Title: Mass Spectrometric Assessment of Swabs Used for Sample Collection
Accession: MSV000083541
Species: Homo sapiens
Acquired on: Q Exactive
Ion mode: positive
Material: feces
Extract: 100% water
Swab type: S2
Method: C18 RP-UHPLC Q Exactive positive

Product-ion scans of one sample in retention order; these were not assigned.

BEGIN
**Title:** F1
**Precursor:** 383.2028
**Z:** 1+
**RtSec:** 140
m/z	I
55.0549	28
61.0187	29
85.0286	54
86.0973	34
97.0288	32
101.0593	34
109.0284	43
365.1561	46
365.1970	42
383.2054	999
END

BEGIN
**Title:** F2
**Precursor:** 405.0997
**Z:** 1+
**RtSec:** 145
m/z	I
81.0333	66
87.0443	69
96.9562	42
109.0285	44
167.9126	47
185.0429	112
235.8184	47
347.7202	51
405.1002	999
END

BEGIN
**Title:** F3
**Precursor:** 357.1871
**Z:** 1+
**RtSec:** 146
m/z	I
70.0653	52
80.9045	34
117.1512	30
122.8806	29
134.9303	33
237.9854	29
283.1508	49
311.0937	32
339.1400	33
339.1783	49
357.1894	999
END

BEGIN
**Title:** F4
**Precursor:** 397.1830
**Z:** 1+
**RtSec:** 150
m/z	I
70.0655	106
81.0336	63
85.9707	48
92.8808	53
112.0865	67
115.0832	51
168.0649	51
283.2501	52
290.2442	50
379.1747	81
397.1809	999
END

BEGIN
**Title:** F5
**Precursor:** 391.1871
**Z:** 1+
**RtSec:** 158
m/z	I
55.0080	18
65.9244	19
70.0653	23
141.0151	21
149.0234	119
273.1233	186
291.1339	32
355.1880	29
364.7678	25
391.1865	999
END

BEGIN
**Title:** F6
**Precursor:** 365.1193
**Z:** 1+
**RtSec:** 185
m/z	I
70.0654	63
99.0440	34
109.0644	40
121.1009	32
135.0799	29
137.0597	54
307.1503	61
347.1827	36
365.1187	999
END

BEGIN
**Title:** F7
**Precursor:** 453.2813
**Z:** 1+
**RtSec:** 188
m/z	I
60.9601	22
70.0653	22
163.8321	23
277.0419	29
319.9984	31
435.2739	132
453.2851	999
END

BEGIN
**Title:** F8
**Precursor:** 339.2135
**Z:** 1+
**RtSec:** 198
m/z	I
71.0493	21
81.0704	28
99.0441	21
109.0649	24
119.0860	26
126.0551	39
137.0970	20
164.0714	68
169.0130	22
182.0809	27
307.2256	18
339.2158	999
END

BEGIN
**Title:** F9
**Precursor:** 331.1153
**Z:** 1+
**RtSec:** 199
m/z	I
58.0418	35
80.0547	23
89.0599	32
91.0544	27
95.0491	25
99.0438	24
99.8661	22
107.0857	29
111.0444	28
116.9651	22
119.0860	26
137.0597	26
137.0965	28
151.0754	22
157.1010	25
164.8089	19
165.0704	25
183.0802	27
207.0644	26
211.0779	26
271.0974	25
331.1164	999
END

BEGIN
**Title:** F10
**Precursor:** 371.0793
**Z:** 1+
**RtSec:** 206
m/z	I
56.9652	35
81.0335	30
89.0596	76
105.0334	165
133.0859	30
149.0600	39
150.9841	234
160.9912	31
179.0015	144
182.9747	23
194.9735	54
197.0121	999
212.9845	162
215.0226	325
220.9897	109
239.0001	276
265.0154	382
267.0538	427
283.0261	624
284.0288	44
285.0638	107
371.0806	325
END

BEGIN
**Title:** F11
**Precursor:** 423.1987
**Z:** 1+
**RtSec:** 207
m/z	I
53.0315	62
70.0654	80
122.1461	73
123.0415	106
163.0736	125
182.7902	69
267.1190	286
268.7623	82
336.8056	76
405.1839	98
423.1941	999
END

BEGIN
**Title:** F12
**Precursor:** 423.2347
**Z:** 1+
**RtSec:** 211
m/z	I
70.0652	428
105.0699	427
110.0602	419
112.0756	542
118.0035	499
123.0418	999
167.0699	451
208.0740	761
265.1394	388
267.1205	526
348.2431	532
388.1713	462
405.1884	722
END

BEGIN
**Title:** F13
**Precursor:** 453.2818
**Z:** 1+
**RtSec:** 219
m/z	I
63.9172	9
63.9459	11
66.8935	12
78.8752	11
89.0597	16
97.8964	10
109.0652	12
171.1377	16
191.8795	11
331.6895	11
337.1620	19
352.3583	14
381.1234	13
435.2745	25
453.2878	999
END

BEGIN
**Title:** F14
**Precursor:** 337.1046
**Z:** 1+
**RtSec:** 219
m/z	I
59.9457	23
81.0697	27
85.0142	18
119.0947	21
126.0905	25
133.1016	25
135.0806	31
149.0952	27
152.1020	23
163.1114	25
226.2304	22
232.0843	21
249.3110	25
309.1654	32
319.1903	40
337.1046	999
END

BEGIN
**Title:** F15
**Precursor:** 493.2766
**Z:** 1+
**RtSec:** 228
m/z	I
51.0316	56
57.0451	58
67.8925	62
70.0654	100
87.0444	91
97.0651	83
99.0446	97
141.1324	72
275.2005	76
404.9286	80
430.6802	82
475.2660	100
493.2805	999
END

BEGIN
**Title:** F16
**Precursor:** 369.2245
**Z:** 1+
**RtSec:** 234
m/z	I
71.0861	49
74.0182	47
81.0333	52
99.0441	54
125.0963	60
127.1118	63
167.0703	51
337.1054	54
369.2255	999
END

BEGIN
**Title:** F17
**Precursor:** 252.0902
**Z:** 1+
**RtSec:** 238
m/z	I
56.9652	79
81.0701	21
133.0175	21
185.0854	58
201.0799	22
203.0956	365
221.1061	134
229.0749	544
247.0854	999
248.0885	20
END

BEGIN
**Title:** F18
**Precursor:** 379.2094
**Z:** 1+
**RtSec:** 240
m/z	I
81.0700	47
93.0699	50
117.8421	26
123.0804	37
125.0963	48
151.0750	38
161.0967	29
209.1188	35
263.1269	47
319.1519	98
361.1977	35
379.2096	999
END

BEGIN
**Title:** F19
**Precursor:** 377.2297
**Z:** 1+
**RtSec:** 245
m/z	I
81.0334	53
93.0699	50
99.0442	76
107.0854	57
109.0647	77
109.1008	56
119.0857	71
122.0691	62
125.0959	103
127.1116	94
155.1062	61
163.1107	54
209.1171	74
255.1761	60
377.2322	999
END

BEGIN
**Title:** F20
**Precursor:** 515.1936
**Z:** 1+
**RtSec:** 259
m/z	I
56.9652	21
179.0015	162
189.0434	120
191.0588	196
197.0122	999
198.0162	48
209.0699	38
215.0230	350
237.0430	45
261.1093	51
277.0751	25
295.0851	928
296.0885	61
313.0960	216
399.1127	123
END

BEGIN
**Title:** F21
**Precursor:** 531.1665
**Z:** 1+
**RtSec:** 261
m/z	I
79.0544	22
81.0336	46
81.9833	22
83.0490	32
89.0598	29
93.0695	25
105.0335	547
106.0369	39
130.9792	101
148.9891	102
150.9841	373
163.0754	794
164.0789	92
182.9744	38
191.0159	83
194.9740	87
205.0170	29
207.0317	32
209.0265	85
209.7912	21
212.9846	318
235.0053	489
251.0004	49
253.0156	999
254.0185	54
276.0326	40
293.0467	420
294.0479	29
311.0569	859
312.0609	38
316.0031	218
317.0048	40
428.8226	26
528.8863	23
END

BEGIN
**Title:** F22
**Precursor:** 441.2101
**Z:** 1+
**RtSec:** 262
m/z	I
77.9935	40
79.0544	60
80.0434	45
83.0494	42
119.0862	47
125.0963	55
150.1784	50
340.8045	50
441.2104	999
END

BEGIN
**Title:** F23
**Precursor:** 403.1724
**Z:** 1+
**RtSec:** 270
m/z	I
66.9973	41
83.0498	54
96.0159	44
125.0960	51
187.9844	51
206.0440	56
233.0790	183
403.1682	999
END

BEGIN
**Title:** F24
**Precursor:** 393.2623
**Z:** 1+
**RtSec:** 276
m/z	I
54.0848	88
61.9157	95
81.0698	119
95.0489	122
99.0440	195
109.1011	161
119.0860	137
123.0801	117
125.0960	219
127.1609	129
136.1796	110
145.1013	116
167.1051	118
390.0569	147
393.2664	999
END

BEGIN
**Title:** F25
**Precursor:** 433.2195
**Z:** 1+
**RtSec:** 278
m/z	I
70.0656	63
75.9129	60
81.0700	76
89.0598	136
95.0854	60
97.0648	57
121.0657	68
125.0970	63
133.0860	130
149.0960	65
180.7829	61
207.0986	72
301.2180	67
359.3833	63
371.7347	68
433.2157	999
END

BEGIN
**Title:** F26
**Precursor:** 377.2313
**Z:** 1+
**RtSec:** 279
m/z	I
68.0710	69
70.0652	78
93.0697	93
110.8955	65
125.0962	165
127.0751	79
127.1118	84
145.9158	74
147.1167	71
155.1075	96
161.0577	112
377.2305	999
END

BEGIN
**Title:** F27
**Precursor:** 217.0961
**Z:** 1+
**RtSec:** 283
m/z	I
71.0860	571
81.0701	926
82.0706	484
83.0495	529
104.9098	498
105.0339	708
105.0701	884
119.0857	650
130.0621	508
133.1005	652
145.1016	651
152.9643	858
157.1009	684
159.1164	999
159.1496	527
171.1169	711
175.1117	699
END

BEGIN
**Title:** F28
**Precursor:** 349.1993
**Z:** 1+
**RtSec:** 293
m/z	I
59.0496	203
73.9153	52
93.0694	63
102.1172	53
349.1958	999
END

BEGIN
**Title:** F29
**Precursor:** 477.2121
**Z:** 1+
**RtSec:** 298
m/z	I
50.0427	46
77.0732	50
81.0699	53
89.0599	119
99.0437	109
107.0851	73
123.0432	66
146.9333	71
202.8614	72
291.0596	62
477.2102	999
END

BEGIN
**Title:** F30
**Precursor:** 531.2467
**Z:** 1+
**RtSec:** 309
m/z	I
189.0432	25
201.0434	280
207.0538	138
219.0542	999
220.0570	24
237.0650	72
275.1165	76
285.1016	66
303.1113	568
304.1148	29
321.1217	200
373.1179	23
401.1150	32
429.1793	23
457.1754	140
END
